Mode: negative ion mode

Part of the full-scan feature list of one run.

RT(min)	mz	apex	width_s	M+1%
17.28	263.163	7.3e1	4	-
17.28	1035.716	6.7e1	6	-
17.29	671.511	1.3e2	8	-
17.29	815.588	7.3e1	9	-
17.29	921.656	6.7e1	5	-
17.30	905.678	1.0e2	24	-
17.30	891.673	7.5e1	6	-
17.30	789.571	6.9e1	14	-
17.31	263.168	7.7e1	3	-
17.32	697.511	7.0e2	8	55
17.33	725.543	6.7e1	3	-
17.34	943.673	9.3e1	9	-
17.34	891.664	7.9e1	7	-
17.35	437.341	8.6e1	12	-
17.37	765.614	7.1e1	5	63
17.38	781.609	6.3e2	14	57
17.38	889.662	3.8e2	56	-
17.38	467.315	2.8e2	7	33
17.38	641.491	1.1e2	7	-
17.38	495.331	8.7e1	17	-
17.39	915.645	2.5e3	14	61
17.39	134.863	1.5e2	19	-
17.39	685.504	1.4e2	8	-
17.39	943.664	9.5e1	13	-
17.39	827.598	6.5e1	8	-
17.39	885.668	6.4e3	15	57
17.39	1008.719	1.4e2	7	-
17.39	263.164	7.8e1	8	-
17.39	829.605	6.9e1	11	-
17.40	700.511	7.9e1	7	-
17.40	719.547	7.4e1	4	60
17.44	349.238	7.2e1	3	-
17.44	985.594	7.0e1	3	-
17.44	887.661	2.4e3	18	-
17.47	985.610	7.2e1	4	-
17.47	349.241	6.8e1	3	-
17.48	937.645	6.6e1	8	-
17.49	888.661	1.0e3	19	-
17.49	919.666	1.6e2	10	-
17.49	943.653	8.1e1	5	-
17.49	753.596	7.7e1	4	-
17.50	860.632	1.2e2	4	-
17.51	465.353	3.4e2	2	-
17.51	100.931	2.0e2	136	-
17.51	985.619	7.6e1	5	-
17.52	162.839	1.0e2	11	-
17.53	931.673	2.4e2	23	-
17.55	669.490	9.9e2	5	50
17.55	479.331	6.4e1	7	-
17.55	929.664	7.0e2	18	68
17.55	874.668	2.2e2	7	-
17.55	860.630	1.6e2	11	-
17.55	1008.714	1.5e2	22	52
17.55	787.571	1.0e2	17	-
17.55	713.504	1.0e2	24	-
17.55	945.668	8.3e1	11	-
17.55	817.582	8.0e1	8	-
17.56	685.513	4.1e2	8	43
17.56	932.669	1.1e2	3	-
17.56	803.575	6.5e1	4	-
17.57	263.163	7.5e1	11	-
17.59	529.424	3.2e2	7	38
17.59	859.627	2.1e2	12	-
17.59	465.337	2.0e2	14	-
17.59	815.591	7.7e1	17	-
17.61	134.863	3.1e2	11	-
17.61	781.606	2.0e2	10	-
17.61	1007.711	1.8e2	32	-
17.61	132.866	2.7e2	15	-
17.61	719.556	2.3e2	10	49
17.61	123.902	1.1e2	5	-
17.61	655.513	8.7e1	5	-
17.61	225.795	6.7e1	7	-
17.62	136.862	1.1e2	11	-
17.62	125.900	9.0e1	6	-
17.62	221.799	7.1e1	6	-
17.63	349.239	6.9e1	16	-
17.64	706.577	1.1e2	6	-
17.64	795.593	7.0e1	8	-
17.65	861.625	9.2e1	10	-
17.65	843.595	7.4e1	11	-
17.66	697.480	2.0e3	6	51
17.66	932.663	1.1e2	4	92
17.66	135.895	8.2e1	36	-
17.66	951.653	7.3e1	8	-
17.67	136.889	2.0e2	29	14
17.67	913.669	7.3e1	18	-
17.67	170.833	6.5e1	30	-
17.68	705.577	2.3e2	14	-
17.68	684.518	1.8e2	5	-
17.68	629.466	8.0e1	4	43
17.68	803.565	7.0e1	4	-
17.69	655.505	1.2e2	9	49
17.69	899.655	1.1e2	18	-
17.69	721.548	6.6e1	6	-
17.70	890.671	8.0e1	7	-
17.70	466.337	6.8e1	10	-
17.71	573.435	1.8e2	24	-
17.71	479.338	7.1e1	7	-
17.71	817.595	6.8e1	8	51
